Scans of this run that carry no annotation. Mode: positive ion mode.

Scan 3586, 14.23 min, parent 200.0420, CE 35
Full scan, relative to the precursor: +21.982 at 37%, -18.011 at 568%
strong (>30%): 177.026 194.987 154.010 159.016 136.000 150.976
medium (5-30%): 152.974 176.951 153.974 77.034 72.097 78.956

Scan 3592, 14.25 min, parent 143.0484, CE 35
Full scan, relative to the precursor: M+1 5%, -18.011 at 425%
strong (>30%): 137.998 120.024 60.958 95.050 103.858 118.035 120.033 72.069 119.988 69.060 129.167

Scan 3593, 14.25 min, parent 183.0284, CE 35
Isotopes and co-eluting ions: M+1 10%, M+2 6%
strong (>30%): 155.007 136.996 178.023
medium (5-30%): 160.012 110.072
weak (<5%): 183.028 154.010 136.000 166.133 118.986

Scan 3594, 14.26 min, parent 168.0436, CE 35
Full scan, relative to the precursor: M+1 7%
strong (>30%): 145.028 102.022 120.033 163.038 122.012
medium (5-30%): 163.020 140.022 145.009 84.012 168.044 121.994 140.004 125.038 143.049
weak (<5%): 104.002 101.025 144.031 118.035

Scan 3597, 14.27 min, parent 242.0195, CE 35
strong (>30%): 195.988 213.998 237.014 218.966 219.004
medium (5-30%): 212.998 194.987 195.961 174.956 236.994 72.106 236.014 242.020 232.166 225.019

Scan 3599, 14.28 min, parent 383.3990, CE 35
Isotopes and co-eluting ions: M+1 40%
strong (>30%): 266.958 308.935 193.134
medium (5-30%): 301.995 211.268 316.291 192.820 70.067 51.992 199.002

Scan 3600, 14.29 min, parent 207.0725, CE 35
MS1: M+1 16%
strong (>30%): 143.030 198.971 100.025 180.960 161.041
medium (5-30%): 166.046 185.089

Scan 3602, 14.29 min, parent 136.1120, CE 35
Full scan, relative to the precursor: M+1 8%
strong (>30%): 136.112
weak (<5%): 121.089

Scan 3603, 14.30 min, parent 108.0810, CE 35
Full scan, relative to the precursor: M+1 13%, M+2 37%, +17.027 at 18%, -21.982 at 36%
strong (>30%): 108.081
weak (<5%): 103.851 78.648 85.683 87.762 78.569 61.312 59.194 52.485 52.126 50.875 69.413

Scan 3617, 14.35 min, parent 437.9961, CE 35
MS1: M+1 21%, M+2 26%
strong (>30%): 274.959 216.127 216.140
medium (5-30%): 239.148 245.795 378.844 251.924 326.886 77.028 305.938 120.079 111.036 119.085 53.996

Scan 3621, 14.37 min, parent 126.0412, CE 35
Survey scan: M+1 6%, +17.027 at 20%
strong (>30%): 102.022 103.026 121.015 120.033 121.036 101.025 119.036 109.005
medium (5-30%): 85.051 103.019 116.004 100.024 102.884 61.070

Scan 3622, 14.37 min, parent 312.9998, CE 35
strong (>30%): 214.037 91.055 176.025 158.015 149.023
medium (5-30%): 304.917 289.940 286.906 301.975 199.042 271.930 153.009 307.938 95.866 173.983 181.030 190.023 153.856 195.841 72.912 180.918

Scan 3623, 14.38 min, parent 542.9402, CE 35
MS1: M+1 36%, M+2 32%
strong (>30%): 214.136 214.123
medium (5-30%): 291.961 338.098 267.822 78.993 155.964 95.115

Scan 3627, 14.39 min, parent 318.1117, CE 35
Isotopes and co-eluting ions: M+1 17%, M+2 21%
strong (>30%): 313.106 295.096 290.090 248.044
medium (5-30%): 254.033 270.064 288.074 272.079 318.112 272.043 230.033 219.017 268.049 286.059
weak (<5%): 128.056 220.745 201.007 293.081 277.086

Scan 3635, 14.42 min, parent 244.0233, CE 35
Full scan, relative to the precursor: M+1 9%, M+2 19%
strong (>30%): 197.992 100.025 118.035 179.981
medium (5-30%): 233.967 215.956 217.171 238.973 202.997 238.934 221.008 226.180 177.027 214.955
weak (<5%): 141.050 120.914 58.976

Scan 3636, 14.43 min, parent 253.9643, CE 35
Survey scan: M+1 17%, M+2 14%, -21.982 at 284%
strong (>30%): 230.949 212.938 248.947
medium (5-30%): 253.965
weak (<5%): 195.138 209.862 80.915 110.926 69.078 246.234

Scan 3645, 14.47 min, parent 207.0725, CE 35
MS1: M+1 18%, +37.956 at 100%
strong (>30%): 143.030 100.025 120.033 202.023 109.029 161.041 201.984 184.012 198.971
medium (5-30%): 118.035 102.022

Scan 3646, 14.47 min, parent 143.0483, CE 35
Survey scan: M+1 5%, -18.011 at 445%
strong (>30%): 120.024 137.998 120.033 136.046 95.049 105.007 107.854 130.116

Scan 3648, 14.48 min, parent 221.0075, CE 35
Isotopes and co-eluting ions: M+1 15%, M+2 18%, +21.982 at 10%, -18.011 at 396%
strong (>30%): 197.992 179.981 100.025 118.035
medium (5-30%): 216.002 192.949 162.100 136.045 221.008 194.940 174.992 174.939 202.997 156.981 161.096
weak (<5%): 81.027 124.134 66.042 52.956 50.963

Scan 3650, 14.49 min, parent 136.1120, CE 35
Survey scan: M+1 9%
strong (>30%): 136.112
weak (<5%): 121.089

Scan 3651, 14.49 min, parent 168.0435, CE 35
strong (>30%): 145.028 102.022 120.033 163.038 122.012
medium (5-30%): 140.022 168.044 163.020 143.049 84.012
weak (<5%): 125.038 144.970 100.025

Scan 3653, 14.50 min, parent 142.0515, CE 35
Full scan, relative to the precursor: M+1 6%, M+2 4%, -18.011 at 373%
strong (>30%): 136.996 96.053 127.007 78.062 126.904

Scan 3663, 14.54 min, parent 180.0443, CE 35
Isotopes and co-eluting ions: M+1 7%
strong (>30%): 100.025 134.013 118.035 56.966 116.002
medium (5-30%): 152.023 97.992 157.028 82.014 174.939 174.976
weak (<5%): 139.018 57.071 141.051 101.026 123.041 136.045 153.009 76.025 163.902

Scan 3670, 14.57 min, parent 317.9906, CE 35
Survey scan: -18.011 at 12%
strong (>30%): 313.106 295.096 290.091 248.043 215.748
medium (5-30%): 254.032 270.064 288.075 197.992 272.080 286.059 215.760 272.044 268.049 201.007 128.056 230.033
weak (<5%): 254.948 72.071 177.170 149.836 130.132 60.944 56.915

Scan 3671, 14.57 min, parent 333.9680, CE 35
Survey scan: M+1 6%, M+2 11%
strong (>30%): 288.057 218.851 306.068
medium (5-30%): 269.926 286.042 106.040 287.936 293.284 206.054 112.136

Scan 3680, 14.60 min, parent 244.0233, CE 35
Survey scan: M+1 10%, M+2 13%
strong (>30%): 197.992 179.981 100.025
medium (5-30%): 221.008 118.035 202.997 82.014

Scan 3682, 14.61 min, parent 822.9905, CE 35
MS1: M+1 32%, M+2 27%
strong (>30%): 248.021 133.028 363.015
medium (5-30%): 230.995 478.010 345.989 593.002 218.953

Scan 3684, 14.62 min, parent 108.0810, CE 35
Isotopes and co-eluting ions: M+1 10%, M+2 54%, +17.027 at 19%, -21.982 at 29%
strong (>30%): 108.081
weak (<5%): 75.973 103.020

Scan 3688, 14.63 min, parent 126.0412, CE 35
strong (>30%): 103.026 101.025 102.022 120.033 121.036 85.051 121.015 119.036 117.959 110.875

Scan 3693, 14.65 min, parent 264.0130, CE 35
strong (>30%): 197.992 218.964 120.015 194.946 217.999 179.981 217.962 197.008 148.112 176.936 194.117 199.951 173.992
medium (5-30%): 155.981 143.030 189.065 253.833 138.025

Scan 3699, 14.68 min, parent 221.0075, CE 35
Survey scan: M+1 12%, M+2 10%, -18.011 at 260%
strong (>30%): 197.992 118.035 179.981 216.002 100.025
medium (5-30%): 136.046 192.949 221.008 202.997 174.939
weak (<5%): 162.100 56.965 218.887 82.014 215.965

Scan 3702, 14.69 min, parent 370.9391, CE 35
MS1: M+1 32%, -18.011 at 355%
strong (>30%): 268.263
medium (5-30%): 273.918 226.927 57.940 79.011 247.110 206.119

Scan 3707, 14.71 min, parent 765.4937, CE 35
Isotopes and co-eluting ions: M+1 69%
strong (>30%): 133.028 248.022
medium (5-30%): 593.004 230.995 363.015 219.035 478.009 460.982 414.937 645.646 455.795 354.155
weak (<5%): 59.055 101.008 212.860 268.092 63.940 57.084

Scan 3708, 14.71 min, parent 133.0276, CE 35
strong (>30%): 69.655 58.424 86.007 73.002 69.412 131.326 61.148 55.829

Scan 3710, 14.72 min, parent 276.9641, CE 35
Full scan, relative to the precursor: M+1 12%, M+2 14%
strong (>30%): 197.992 235.189 179.981 178.997 197.008
medium (5-30%): 173.992 100.025 118.035 234.184 155.982 57.071 220.025 220.133 111.064
weak (<5%): 82.014 73.048

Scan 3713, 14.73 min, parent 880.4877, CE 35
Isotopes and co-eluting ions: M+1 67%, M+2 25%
strong (>30%): 248.021 133.028
medium (5-30%): 363.015 230.995 593.003 478.010 707.997 711.932
weak (<5%): 63.944 309.140 788.296 100.015 733.445 79.039 66.082

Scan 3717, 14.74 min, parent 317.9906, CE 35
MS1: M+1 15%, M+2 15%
strong (>30%): 313.106 290.090 295.096 248.044
medium (5-30%): 197.992 197.008 254.034 272.044 270.066 272.080 178.998 270.279 288.075 179.982 230.034 220.874 182.162 245.192 112.992 70.942 104.052 79.029 79.037

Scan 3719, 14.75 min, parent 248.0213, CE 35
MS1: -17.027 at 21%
strong (>30%): 133.028
medium (5-30%): 90.112 186.872 132.955 66.046

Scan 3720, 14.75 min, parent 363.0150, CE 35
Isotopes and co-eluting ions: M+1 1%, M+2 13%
strong (>30%): 133.028
weak (<5%): 117.043 317.097 226.942 170.079 166.942

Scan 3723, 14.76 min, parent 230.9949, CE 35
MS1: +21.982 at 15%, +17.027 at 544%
strong (>30%): 141.000 158.027 214.089 165.194 105.046 102.049 80.908 75.886 59.046

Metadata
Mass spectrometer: Q Exactive
Preparation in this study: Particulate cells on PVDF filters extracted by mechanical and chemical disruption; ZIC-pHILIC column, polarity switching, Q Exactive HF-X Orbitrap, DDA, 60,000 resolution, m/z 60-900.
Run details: material: marine particulate matter on filter; time: 0 hours; method: HILIC positive mode DDA; treatment: unamended control (no labelled homarine); latitude and longitude as deposited: 48.15 N, 123.01 W; setting: Puget Sound seawater, 8 m depth, summer
Study: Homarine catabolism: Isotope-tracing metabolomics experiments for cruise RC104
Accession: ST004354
